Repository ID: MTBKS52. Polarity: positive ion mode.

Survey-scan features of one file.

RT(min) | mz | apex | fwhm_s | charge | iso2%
7.36 | 112.018 | 3.7e1 | 14 | - | -
7.36 | 159.964 | 1.5e1 | 3 | - | -
7.37 | 186.954 | 4.8e1 | 5 | - | -
7.37 | 115.968 | 1.4e1 | 4 | - | -
7.39 | 226.173 | 3.8e1 | 4 | - | -
7.39 | 115.971 | 2.0e1 | 7 | - | -
7.41 | 111.987 | 2.3e1 | 5 | - | -
7.42 | 473.099 | 2.8e1 | 4 | - | -
7.43 | 115.965 | 1.5e1 | 5 | - | -
7.43 | 154.994 | 1.4e1 | 3 | - | -
7.45 | 128.956 | 4.9e1 | 11 | - | -
7.45 | 100.513 | 1.7e1 | 8 | - | -
7.46 | 112.962 | 1.5e1 | 6 | - | -
7.48 | 102.018 | 2.1e1 | 13 | - | -
7.48 | 186.953 | 3.7e1 | 5 | - | -
7.50 | 186.955 | 4.1e1 | 6 | - | -
7.52 | 510.153 | 7.7e1 | 3 | - | -
7.52 | 211.127 | 4.7e1 | 4 | - | -
7.52 | 279.087 | 1.8e1 | 4 | - | -
7.53 | 283.053 | 6.3e1 | 4 | 1 | -
7.53 | 238.059 | 5.7e1 | 2 | - | -
7.53 | 285.057 | 5.6e1 | 3 | - | -
7.53 | 294.117 | 5.3e1 | 4 | - | -
7.53 | 105.074 | 1.9e1 | 4 | - | -
7.53 | 287.057 | 1.9e1 | 3 | - | -
7.53 | 251.118 | 3.9e1 | 4 | - | -
7.53 | 123.121 | 3.0e1 | 4 | - | -
7.55 | 612.252 | 8.2e1 | 7 | 1 | -
7.59 | 376.284 | 6.5e1 | 7 | - | -
7.59 | 607.404 | 5.7e1 | 4 | - | -
7.59 | 710.351 | 3.7e1 | 4 | - | -
7.59 | 661.426 | 2.8e1 | 4 | - | -
7.59 | 1102.474 | 2.4e1 | 5 | - | -
7.59 | 125.097 | 1.8e1 | 4 | - | -
7.59 | 768.256 | 1.6e1 | 3 | - | -
7.59 | 362.271 | 5.0e1 | 4 | - | -
7.59 | 1044.549 | 4.6e1 | 3 | - | -
7.59 | 471.323 | 1.5e1 | 4 | - | -
7.59 | 1070.496 | 1.5e1 | 3 | - | -
7.59 | 121.100 | 1.5e1 | 2 | - | -
7.60 | 625.411 | 7.4e1 | 4 | 1 | -
7.60 | 167.143 | 6.6e1 | 5 | - | -
7.60 | 133.104 | 6.0e1 | 5 | - | -
7.60 | 1098.454 | 6.0e1 | 4 | - | -
7.60 | 135.120 | 5.5e1 | 4 | 1 | -
7.60 | 171.100 | 5.2e1 | 5 | - | -
7.60 | 151.113 | 4.3e1 | 5 | - | -
7.60 | 426.150 | 4.2e1 | 3 | - | -
7.60 | 386.144 | 3.6e1 | 4 | - | -
7.60 | 401.176 | 2.1e1 | 5 | - | -
7.61 | 721.335 | 3.6e1 | 4 | - | -
7.61 | 107.088 | 2.1e1 | 9 | - | -
7.61 | 131.087 | 1.8e1 | 5 | - | -
7.61 | 301.242 | 1.7e1 | 5 | - | -
7.64 | 115.967 | 1.7e1 | 6 | - | -
7.67 | 598.277 | 3.2e1 | 4 | - | -
7.68 | 599.270 | 2.8e1 | 5 | - | -
7.68 | 111.989 | 1.7e1 | 6 | - | -
7.69 | 485.212 | 5.9e1 | 4 | - | -
7.70 | 453.249 | 7.3e1 | 4 | - | -
7.70 | 137.136 | 3.4e1 | 4 | - | -
7.70 | 454.242 | 2.2e1 | 3 | - | -
7.70 | 271.074 | 8.3e1 | 5 | - | -
7.70 | 162.138 | 5.7e1 | 5 | - | -
7.70 | 119.089 | 4.7e1 | 3 | - | -
7.70 | 121.105 | 2.7e1 | 5 | - | -
7.70 | 452.207 | 1.8e1 | 4 | - | -
7.71 | 237.139 | 4.9e1 | 4 | - | -
7.71 | 135.121 | 2.6e1 | 7 | - | -
7.72 | 1461.606 | 2.2e1 | 4 | - | -
7.75 | 111.984 | 2.4e1 | 7 | - | -
7.76 | 566.267 | 1.9e1 | 4 | - | -
7.76 | 115.971 | 1.5e1 | 6 | - | -
7.76 | 182.978 | 1.4e1 | 6 | - | -
7.77 | 112.020 | 3.4e1 | 18 | - | -
7.77 | 102.018 | 2.0e1 | 4 | - | -
7.78 | 158.002 | 3.6e1 | 8 | - | -
7.78 | 100.513 | 1.6e1 | 12 | - | -
7.81 | 111.988 | 2.0e1 | 6 | - | -
7.82 | 110.019 | 1.7e1 | 7 | - | -
7.83 | 128.954 | 5.4e1 | 47 | - | -
7.84 | 186.957 | 4.6e1 | 5 | - | -
7.84 | 351.200 | 1.6e1 | 6 | - | -
7.84 | 275.191 | 1.6e1 | 3 | - | -
7.90 | 186.952 | 4.5e1 | 6 | - | -
7.91 | 115.968 | 2.1e1 | 5 | - | -
7.92 | 620.191 | 1.8e1 | 3 | - | -
7.93 | 641.192 | 2.3e1 | 4 | - | -
7.94 | 257.215 | 8.2e1 | 6 | 1 | -
7.94 | 602.305 | 6.7e1 | 4 | - | -
7.94 | 513.253 | 4.1e1 | 4 | - | -
7.94 | 487.251 | 3.4e1 | 4 | - | -
7.95 | 532.268 | 5.1e1 | 3 | - | -
7.95 | 302.241 | 5.0e1 | 5 | - | -
7.96 | 565.248 | 4.3e1 | 5 | - | -
7.96 | 231.047 | 1.6e1 | 4 | - | -
7.97 | 609.245 | 4.3e1 | 3 | - | -
7.97 | 547.248 | 6.8e1 | 4 | - | -
7.97 | 299.227 | 5.7e1 | 5 | - | -
7.97 | 485.255 | 4.4e1 | 4 | 1 | -
7.97 | 605.245 | 3.2e1 | 5 | - | -
7.97 | 583.255 | 1.8e1 | 4 | - | -
7.98 | 511.234 | 4.0e1 | 3 | - | -
8.02 | 158.002 | 3.3e1 | 7 | - | -
8.02 | 102.016 | 1.8e1 | 10 | - | -
8.02 | 154.992 | 1.7e1 | 6 | - | -
8.02 | 130.011 | 2.2e1 | 7 | - | -
8.02 | 102.021 | 1.8e1 | 3 | - | -
8.02 | 143.960 | 1.4e1 | 8 | - | -
8.03 | 130.972 | 5.6e1 | 5 | - | -
8.04 | 130.969 | 6.5e1 | 41 | - | -
8.06 | 115.968 | 2.1e1 | 5 | - | -
8.09 | 557.125 | 2.5e1 | 3 | - | -
8.10 | 115.973 | 1.8e1 | 6 | - | -
8.11 | 141.961 | 4.0e1 | 17 | - | -
8.12 | 139.992 | 1.8e1 | 6 | - | -
8.12 | 169.978 | 1.8e1 | 5 | - | -
8.13 | 186.956 | 4.1e1 | 4 | - | -
8.15 | 158.001 | 4.3e1 | 8 | - | -
8.16 | 112.959 | 2.1e1 | 8 | - | -
8.18 | 100.513 | 1.9e1 | 16 | - | -
8.19 | 186.952 | 3.3e1 | 3 | - | -
8.21 | 158.003 | 4.0e1 | 31 | - | -
8.21 | 130.007 | 1.8e1 | 4 | - | -
8.24 | 141.963 | 4.2e1 | 15 | - | -
8.24 | 110.022 | 2.6e1 | 29 | - | -
8.25 | 139.991 | 2.8e1 | 5 | - | -
8.25 | 115.972 | 1.9e1 | 5 | - | -
8.27 | 102.017 | 1.8e1 | 5 | - | -
8.30 | 228.189 | 7.0e1 | 11 | 1 | -
8.32 | 100.514 | 1.7e1 | 5 | - | -
8.33 | 115.966 | 1.9e1 | 4 | - | -
8.35 | 186.952 | 4.0e1 | 10 | - | -
8.35 | 100.514 | 1.7e1 | 5 | - | -
8.36 | 171.992 | 1.5e1 | 3 | - | -
8.37 | 159.966 | 1.5e1 | 5 | - | -
8.39 | 158.150 | 1.6e1 | 5 | - | -
8.41 | 353.212 | 2.0e1 | 3 | - | -
8.41 | 295.210 | 1.5e1 | 5 | - | -
8.42 | 366.123 | 1.8e1 | 4 | - | -
8.42 | 115.970 | 1.7e1 | 6 | - | -
8.43 | 139.992 | 2.2e1 | 5 | - | -
8.46 | 143.961 | 2.2e1 | 3 | - | -
8.46 | 130.009 | 2.0e1 | 5 | - | -
8.49 | 171.991 | 1.8e1 | 4 | - | -
8.49 | 100.514 | 1.7e1 | 10 | - | -
8.49 | 111.523 | 1.5e1 | 9 | - | -
8.51 | 497.277 | 3.7e1 | 7 | - | -
8.52 | 711.306 | 1.5e1 | 4 | - | -
8.52 | 265.093 | 3.4e1 | 5 | - | -
8.53 | 113.061 | 1.5e1 | 5 | - | -
8.54 | 186.956 | 4.6e1 | 18 | - | -
8.54 | 265.099 | 3.0e1 | 5 | - | -
8.54 | 139.989 | 1.8e1 | 14 | - | -
8.57 | 113.967 | 6.6e1 | 124 | - | -
8.57 | 128.955 | 6.0e1 | 14 | - | -
8.59 | 130.969 | 5.6e1 | 10 | - | -
8.59 | 111.985 | 2.0e1 | 12 | - | -
8.59 | 111.523 | 1.4e1 | 3 | - | -
8.60 | 141.962 | 5.0e1 | 12 | - | -
8.61 | 169.978 | 1.6e1 | 8 | - | -
8.61 | 241.870 | 1.4e1 | 6 | - | -
8.62 | 387.152 | 1.8e1 | 4 | - | -
8.62 | 115.970 | 1.4e1 | 3 | - | -
8.64 | 130.009 | 2.1e1 | 11 | - | -
8.69 | 128.952 | 4.6e1 | 4 | - | -
8.69 | 100.513 | 1.6e1 | 16 | - | -
8.69 | 111.523 | 1.4e1 | 13 | - | -
8.70 | 139.990 | 1.8e1 | 7 | - | -
8.77 | 158.005 | 2.8e1 | 5 | - | -
8.77 | 130.012 | 2.1e1 | 11 | - | -
8.80 | 111.987 | 2.6e1 | 6 | - | -
8.81 | 230.242 | 1.7e1 | 5 | - | -
8.82 | 115.970 | 1.5e1 | 6 | - | -
8.84 | 102.016 | 1.6e1 | 9 | - | -
8.85 | 128.953 | 5.1e1 | 49 | - | -
8.85 | 154.991 | 2.1e1 | 4 | - | -
8.85 | 158.000 | 3.5e1 | 10 | - | -
8.86 | 258.881 | 1.7e1 | 6 | - | -
8.87 | 139.993 | 1.5e1 | 6 | - | -
8.88 | 334.222 | 3.3e1 | 6 | - | -
8.90 | 333.191 | 3.0e1 | 4 | - | -
8.90 | 100.513 | 1.9e1 | 9 | - | -
8.90 | 115.972 | 1.9e1 | 7 | - | -
8.90 | 102.017 | 1.5e1 | 4 | - | -
8.91 | 141.961 | 4.5e1 | 11 | - | -
8.91 | 169.978 | 1.6e1 | 13 | - | -
8.95 | 130.968 | 6.2e1 | 25 | - | -
8.98 | 158.000 | 3.4e1 | 4 | - | -
8.98 | 241.873 | 1.5e1 | 4 | - | -
9.00 | 115.969 | 2.1e1 | 4 | - | -
9.01 | 186.953 | 4.4e1 | 19 | - | -
9.04 | 158.006 | 2.8e1 | 5 | - | -
9.04 | 100.512 | 2.1e1 | 27 | - | -
9.05 | 102.020 | 1.9e1 | 5 | - | -
9.07 | 139.989 | 2.4e1 | 16 | - | -
9.08 | 154.990 | 2.0e1 | 4 | - | -
9.08 | 169.975 | 1.7e1 | 7 | - | -
9.08 | 156.973 | 1.5e1 | 3 | - | -
9.11 | 106.073 | 2.0e1 | 6 | - | -
